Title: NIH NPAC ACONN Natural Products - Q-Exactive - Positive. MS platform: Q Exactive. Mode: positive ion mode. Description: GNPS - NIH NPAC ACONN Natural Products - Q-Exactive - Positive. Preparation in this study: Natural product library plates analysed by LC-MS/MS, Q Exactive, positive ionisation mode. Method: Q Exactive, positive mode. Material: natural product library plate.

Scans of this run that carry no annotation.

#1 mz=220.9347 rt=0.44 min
mass|RelativeIntensity
161.002|1000
90.977|812
205.982|216
159.007|107
61.011|49
202.922|35
184.018|32
79.021|26
142.992|23
101.003|21

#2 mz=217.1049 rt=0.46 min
mass|RelativeIntensity
217.105|1000
157.011|970
61.011|130
139.000|80
144.081|42
199.003|36
180.027|25
97.007|20

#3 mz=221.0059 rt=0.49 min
mass|RelativeIntensity
161.002|1000
221.006|877
205.982|169
159.007|109
90.977|56
61.011|49
79.021|33
145.979|25
184.018|24
160.952|21
142.991|20

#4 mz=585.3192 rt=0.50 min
mass|RelativeIntensity
585.318|1000
385.203|430
368.174|366
467.209|214
439.213|196
425.198|134
303.112|96
84.081|90
241.113|75
203.098|66
300.114|49
246.780|47
408.450|46

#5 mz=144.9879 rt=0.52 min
mass|RelativeIntensity
62.019|1000
79.021|656
114.986|618
134.920|458
123.991|410
61.011|86
90.948|79
116.909|67
105.981|51
63.998|43
71.930|40
72.937|34
115.982|29
137.943|27
135.929|24
70.958|24
108.016|23

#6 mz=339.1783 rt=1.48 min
mass|RelativeIntensity
339.178|1000
203.034|107
319.077|77
92.896|60
59.977|49

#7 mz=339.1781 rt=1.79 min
mass|RelativeIntensity
339.178|1000
298.062|122
107.893|67
107.938|64
52.943|51

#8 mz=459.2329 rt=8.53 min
mass|RelativeIntensity
261.107|1000
459.233|288
243.097|232
275.124|21

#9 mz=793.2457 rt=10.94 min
mass|RelativeIntensity
249.052|1000
227.070|760
409.126|667
309.073|173
407.109|129
658.713|83
710.435|78
408.114|77
349.105|76
204.919|75
306.180|71
434.733|69
90.976|67
103.096|58

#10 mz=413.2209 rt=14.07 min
mass|RelativeIntensity
116.986|1000
98.975|869
309.174|685
134.996|644
367.214|219
177.007|198
413.220|149
307.194|139
158.996|130
349.206|106
175.028|95
157.987|80
381.800|80
84.960|79
154.828|77
106.934|73
267.731|71
152.949|69
62.949|64
75.105|61
65.011|58

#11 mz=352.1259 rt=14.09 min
mass|RelativeIntensity
296.063|1000
295.060|239
352.129|78

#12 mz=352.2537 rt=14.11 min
mass|RelativeIntensity
352.254|1000
296.063|560
295.060|130

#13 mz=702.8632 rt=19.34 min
mass|RelativeIntensity
226.951|1000
158.964|461
90.977|343
362.926|153
313.271|38
576.801|38
683.585|37
240.178|35
232.948|35
672.286|34
613.073|33
591.075|32
553.694|32
58.920|31
54.057|24

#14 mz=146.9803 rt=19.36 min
mass|RelativeIntensity
124.015|1000
123.964|458
142.025|141
64.928|100
97.008|50
105.954|48
122.019|38
146.980|24
